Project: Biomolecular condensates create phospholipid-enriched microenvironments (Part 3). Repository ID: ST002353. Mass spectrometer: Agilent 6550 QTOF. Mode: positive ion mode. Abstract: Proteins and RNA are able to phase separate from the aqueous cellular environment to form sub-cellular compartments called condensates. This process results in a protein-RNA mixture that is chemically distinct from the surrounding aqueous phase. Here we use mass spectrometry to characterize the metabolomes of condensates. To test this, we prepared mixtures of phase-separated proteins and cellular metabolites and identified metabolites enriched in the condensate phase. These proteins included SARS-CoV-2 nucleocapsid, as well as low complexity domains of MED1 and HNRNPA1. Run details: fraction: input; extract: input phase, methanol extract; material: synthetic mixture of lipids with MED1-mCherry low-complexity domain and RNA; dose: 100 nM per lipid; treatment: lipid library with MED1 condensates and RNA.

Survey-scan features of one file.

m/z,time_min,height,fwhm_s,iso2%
217.122,25.63,4.1e3,4,-
327.224,25.65,9.3e3,8,-
316.157,25.66,4.7e3,9,-
716.492,25.66,3.2e3,19,-
218.137,25.66,2.6e3,13,-
101.022,25.66,2.5e3,6,-
156.074,25.66,2.1e3,6,-
117.112,25.68,1.2e4,17,-
249.148,25.68,5.0e3,20,-
375.017,25.68,3.6e3,14,-
356.322,25.68,2.7e3,13,-
147.111,25.68,2.6e3,8,-
449.337,25.68,2.2e3,13,-
368.259,25.70,4.9e3,23,-
217.082,25.70,3.4e3,20,-
389.033,25.70,2.7e3,10,-
111.044,25.70,2.6e3,4,-
107.068,25.70,2.6e3,13,-
195.063,25.70,2.3e3,13,-
102.053,25.70,2.3e3,8,-
337.235,25.71,1.3e4,42,-
264.242,25.71,4.0e3,12,-
681.124,25.71,3.9e3,13,-
421.338,25.71,3.6e3,15,-
373.178,25.71,3.1e3,15,-
387.251,25.71,3.0e3,20,-
270.247,25.71,2.8e3,21,-
183.174,25.71,2.3e3,16,-
286.275,25.71,2.3e3,10,-
243.193,25.73,3.0e3,15,-
215.093,25.73,3.0e3,13,-
410.998,25.73,2.9e3,15,-
219.101,25.75,6.1e3,12,-
371.198,25.75,5.6e3,12,-
233.155,25.75,5.0e3,8,-
173.116,25.75,4.1e3,18,-
667.108,25.75,4.1e3,15,-
747.478,25.75,4.1e3,22,-
350.164,25.75,3.4e3,10,-
256.161,25.75,3.2e3,13,-
305.269,25.75,3.0e3,19,-
284.264,25.75,2.6e3,5,-
353.035,25.76,1.7e4,20,-
367.051,25.76,1.2e4,18,-
173.089,25.76,8.8e3,39,-
209.081,25.76,7.2e3,7,-
273.182,25.76,5.5e3,16,-
715.488,25.76,5.3e3,37,-
309.285,25.76,5.2e3,18,-
382.242,25.76,5.0e3,27,-
266.256,25.76,3.2e3,8,-
461.357,25.78,1.8e4,102,-
187.071,25.78,1.5e4,14,-
223.125,25.78,5.7e3,12,-
159.102,25.78,4.8e3,29,-
299.231,25.78,4.6e3,16,-
697.098,25.78,4.1e3,11,-
247.093,25.78,2.7e3,6,-
73.074,25.78,2.3e3,13,-
133.099,25.78,2.3e3,17,-
210.191,25.80,1.0e4,61,-
227.162,25.80,9.7e3,6,-
127.074,25.80,9.5e3,50,-
95.084,25.80,7.9e3,45,-
291.229,25.80,5.9e3,5,-
401.209,25.80,5.4e3,27,-
211.098,25.80,5.4e3,7,-
281.250,25.80,5.2e3,17,-
275.168,25.80,4.8e3,16,-
301.177,25.80,4.5e3,7,-
243.172,25.80,4.4e3,12,-
357.239,25.80,4.0e3,22,-
270.175,25.80,3.8e3,6,-
462.115,25.80,3.7e3,16,-
123.115,25.80,3.7e3,22,-
280.259,25.80,3.7e3,12,-
322.295,25.80,3.6e3,6,-
341.278,25.80,3.5e3,9,-
259.141,25.80,3.4e3,7,-
319.161,25.80,2.7e3,9,-
159.073,25.80,2.3e3,11,-
646.129,25.80,2.3e3,9,-
141.089,25.81,1.5e4,94,-
367.256,25.81,1.4e4,49,-
261.108,25.81,1.0e4,13,-
282.243,25.81,6.5e3,32,-
363.319,25.81,5.4e3,30,-
683.083,25.81,5.0e3,10,-
215.162,25.81,4.6e3,32,-
327.263,25.81,4.5e3,6,-
196.105,25.81,3.2e3,11,-
165.126,25.81,3.0e3,18,-
343.294,25.81,2.4e3,13,-
177.086,25.83,2.3e4,83,-
381.238,25.83,1.9e4,36,-
337.212,25.83,1.5e4,24,-
201.086,25.83,1.4e4,13,-
211.203,25.83,5.7e3,37,-
167.070,25.83,5.1e3,29,-
177.130,25.83,4.9e3,11,-
181.158,25.83,4.7e3,33,-
357.202,25.83,4.2e3,24,-
348.071,25.83,3.6e3,7,-
246.170,25.83,3.2e3,5,-
214.152,25.83,2.9e3,8,-
343.222,25.85,4.6e4,20,-
143.117,25.85,1.4e4,8,-
149.128,25.85,9.7e3,16,-
129.101,25.85,9.5e3,15,-
119.087,25.85,8.7e3,42,-
313.199,25.85,7.6e3,7,-
349.305,25.85,6.1e3,29,-
385.131,25.85,5.1e3,25,-
143.080,25.85,4.7e3,15,-
101.059,25.85,4.5e3,29,-
347.294,25.85,4.3e3,19,-
88.075,25.85,4.2e3,19,-
405.007,25.85,3.3e3,9,-
363.155,25.86,5.3e4,18,-
349.139,25.86,4.7e4,20,-
331.130,25.86,4.4e4,10,-
184.144,25.86,3.8e4,8,-
369.010,25.86,3.1e4,5,-
198.159,25.86,2.8e4,10,-
206.140,25.86,2.3e4,4,-
176.139,25.86,2.3e4,15,-
383.025,25.86,2.3e4,5,-
38.961,25.86,2.0e4,6,-
136.940,25.86,1.5e4,3,-
139.122,25.86,1.4e4,4,-
406.966,25.86,9.8e3,3,-
261.159,25.86,7.5e3,11,-
411.285,25.86,7.3e3,40,-
462.361,25.86,6.3e3,29,-
699.057,25.86,6.1e3,6,-
212.174,25.86,5.9e3,10,-
119.118,25.86,5.5e3,6,-
390.991,25.86,5.3e3,13,-
130.097,25.86,5.2e3,12,-
187.133,25.86,5.2e3,9,-
229.178,25.86,4.6e3,30,-
425.298,25.86,4.3e3,31,-
397.268,25.86,4.2e3,26,-
264.108,25.86,3.4e3,8,-
317.246,25.86,3.2e3,18,-
88.111,25.88,4.2e4,3,-
116.142,25.88,3.3e4,3,-
192.137,25.88,2.8e4,5,-
350.267,25.88,1.6e4,4,-
113.105,25.88,1.2e4,3,-
115.084,25.88,1.0e4,4,-
339.310,25.88,9.4e3,4,-
225.052,25.88,8.6e3,13,-
675.116,25.88,8.0e3,9,-
289.193,25.88,7.6e3,6,-
317.115,25.88,7.1e3,5,-
383.965,25.88,6.2e3,6,-
147.113,25.88,4.1e3,18,-
316.211,25.88,3.9e3,5,-
330.225,25.90,4.2e4,6,-
324.215,25.90,2.8e4,6,-
354.261,25.90,2.0e4,6,-
368.241,25.90,1.6e4,6,-
661.100,25.90,1.3e4,9,-
260.184,25.90,9.4e3,10,-
268.261,25.90,6.5e3,4,-
341.241,25.90,4.9e3,32,-
386.251,25.91,1.3e4,35,-
659.139,25.91,1.1e4,8,-
332.130,25.91,6.6e3,4,-
246.165,25.91,6.3e3,6,-
273.214,25.93,1.8e4,36,-
645.124,25.93,1.4e4,26,-
261.181,25.93,9.2e3,5,-
273.179,25.93,7.9e3,4,-
299.157,25.95,3.3e4,35,-
274.197,25.95,8.3e3,27,-
123.112,25.95,7.3e3,4,-
113.055,25.95,6.4e3,5,-
283.260,25.96,1.6e4,34,-
173.082,25.96,1.0e4,11,-
199.128,25.96,7.3e3,5,-
115.071,25.96,7.0e3,7,-
346.006,25.98,4.6e4,49,-
247.125,25.98,2.8e4,35,-
314.091,25.98,1.8e4,35,-
99.039,25.98,1.2e4,34,-
331.182,25.98,1.0e4,33,-
181.080,25.98,9.0e3,13,-
243.163,25.98,8.8e3,14,-
105.028,25.98,8.0e3,7,-
215.123,26.00,4.1e4,35,-
296.212,26.00,3.8e4,35,-
249.216,26.00,3.8e4,35,-
195.096,26.00,3.2e4,35,-
138.086,26.00,2.7e4,34,-
241.210,26.00,2.7e4,35,-
255.226,26.00,2.4e4,35,-
303.195,26.00,2.2e4,35,-
153.085,26.00,1.9e4,35,-
